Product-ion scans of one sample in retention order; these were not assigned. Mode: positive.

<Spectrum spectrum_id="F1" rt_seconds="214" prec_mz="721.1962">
<mz>93.0668 121.0613 125.0382 129.0533 162.0707 169.0242 175.0378 207.0638 207.0953 208.0689 221.1463 227.0807 272.1873 287.0865 290.1369 304.9750 306.0580 329.1759 347.0884 353.1349 371.1149 371.2071 379.0557 405.1493 414.1270 476.2707 582.0098 675.0916</mz>
<intensity>6 4 4 4 4 4 27 100 7 11 5 5 5 5 5 8 6 6 5 6 5 5 5 5 5 5 4 6</intensity>
</Spectrum>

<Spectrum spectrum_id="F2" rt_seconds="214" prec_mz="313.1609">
<mz>79.0449 99.0438 100.0477 100.0885 105.0342 112.9841 129.9582 158.9968 167.1032 168.9644 176.1420 177.0083 177.0535 197.0824 197.1198 202.9799 221.1155 234.0301 237.0842 245.1531 250.1026 252.0708 254.0813 282.1805 285.0043 294.1043 311.1930 313.1596</mz>
<intensity>2 3 2 2 3 2 3 3 2 2 2 3 2 2 2 2 3 2 2 2 2 2 2 2 2 2 3 100</intensity>
</Spectrum>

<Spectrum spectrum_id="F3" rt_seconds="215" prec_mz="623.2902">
<mz>107.0487 129.0680 145.0260 152.1384 155.0028 155.0359 189.1269 199.1189 207.1335 208.0615 240.0751 246.9191 267.9400 281.1722 282.1769 285.0046 289.9401 299.1878 306.1199 319.2631 323.2582 331.1339 333.1944 338.2111 375.2669 379.1061 399.0992 445.1555</mz>
<intensity>9 13 6 7 7 9 13 7 16 9 12 7 7 100 39 7 8 34 9 9 7 10 7 9 8 8 8 7</intensity>
</Spectrum>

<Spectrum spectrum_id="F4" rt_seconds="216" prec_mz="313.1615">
<mz>91.0545 99.0393 105.0324 115.0402 118.9961 137.0866 149.0606 191.0215 224.0542 229.0756 247.9568 253.1384 255.1369 273.0918 280.1033 282.0416 297.1440 311.1909 313.1650</mz>
<intensity>8 11 7 4 13 7 12 8 11 7 9 4 8 4 5 12 8 7 100</intensity>
</Spectrum>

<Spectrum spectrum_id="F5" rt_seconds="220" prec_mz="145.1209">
<mz>104.0069 109.0995 122.0230 127.1087 130.9500</mz>
<intensity>8 100 17 33 5</intensity>
</Spectrum>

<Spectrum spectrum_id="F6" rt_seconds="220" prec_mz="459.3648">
<mz>119.0484 130.9793 150.9756 155.0163 167.0619 178.0575 191.0680 223.0902 238.8494 239.1595 241.1006 241.1304 241.1766 242.0126 242.1726 243.1868 252.0242 272.1751 289.0042 303.0583 339.1042 401.2142 457.2342</mz>
<intensity>4 6 7 7 8 10 7 3 5 5 7 6 100 3 8 5 6 6 5 7 5 3 9</intensity>
</Spectrum>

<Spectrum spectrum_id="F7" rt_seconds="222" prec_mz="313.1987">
<mz>149.0557 151.0018 166.0559 195.1342 257.1505 287.1075 292.9872 311.1823 313.1983</mz>
<intensity>11 6 4 7 10 8 8 10 100</intensity>
</Spectrum>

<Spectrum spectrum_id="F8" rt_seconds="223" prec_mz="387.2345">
<mz>176.1370 177.0529 221.1519 289.1027 322.9674 329.1900 385.2246 387.2348</mz>
<intensity>1 1 1 1 1 1 3 100</intensity>
</Spectrum>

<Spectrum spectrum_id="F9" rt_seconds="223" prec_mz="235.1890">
<mz>95.0847 117.0887 119.0796 133.0631 136.0552 175.1296 176.1142 177.0818 185.0790 192.1271 206.1242 219.1501</mz>
<intensity>12 100 7 10 20 14 14 10 11 10 10 20</intensity>
</Spectrum>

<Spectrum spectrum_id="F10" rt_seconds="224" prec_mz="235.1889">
<mz>99.0765 101.0946 102.1007 109.0617 117.0896 118.0922 119.1029 120.0875 135.0734 137.0958 175.1364 179.1063 187.0899 192.9425 202.0997 233.1480 235.1885</mz>
<intensity>9 8 8 9 100 26 16 6 10 8 20 5 6 7 10 11 48</intensity>
</Spectrum>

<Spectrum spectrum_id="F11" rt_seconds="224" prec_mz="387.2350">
<mz>123.1145 124.9918 131.0868 142.9952 156.9683 159.1132 175.0213 177.0495 199.1217 241.1738 258.2009 269.1320 287.1096 290.1075 302.1386 305.0111 305.0404 324.0639 331.0988 341.1255 349.2238 364.0688 367.0910 367.2584 368.2873 385.2170 385.2882 387.2342</mz>
<intensity>1 1 1 1 1 1 1 1 1 1 1 2 1 1 1 1 1 1 1 1 1 1 1 1 1 3 1 100</intensity>
</Spectrum>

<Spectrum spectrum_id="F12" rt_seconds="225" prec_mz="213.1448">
<mz>84.9584 114.0488 120.0467 125.0929 143.9933 149.9485 159.0136 191.0365 197.1470 213.1460</mz>
<intensity>2 3 5 2 3 4 3 3 4 100</intensity>
</Spectrum>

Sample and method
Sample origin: Citrus sinensis
Mass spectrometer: maXis 4G
Extract: ethanol
Material: leaf
Strain: Valencia orange
Study: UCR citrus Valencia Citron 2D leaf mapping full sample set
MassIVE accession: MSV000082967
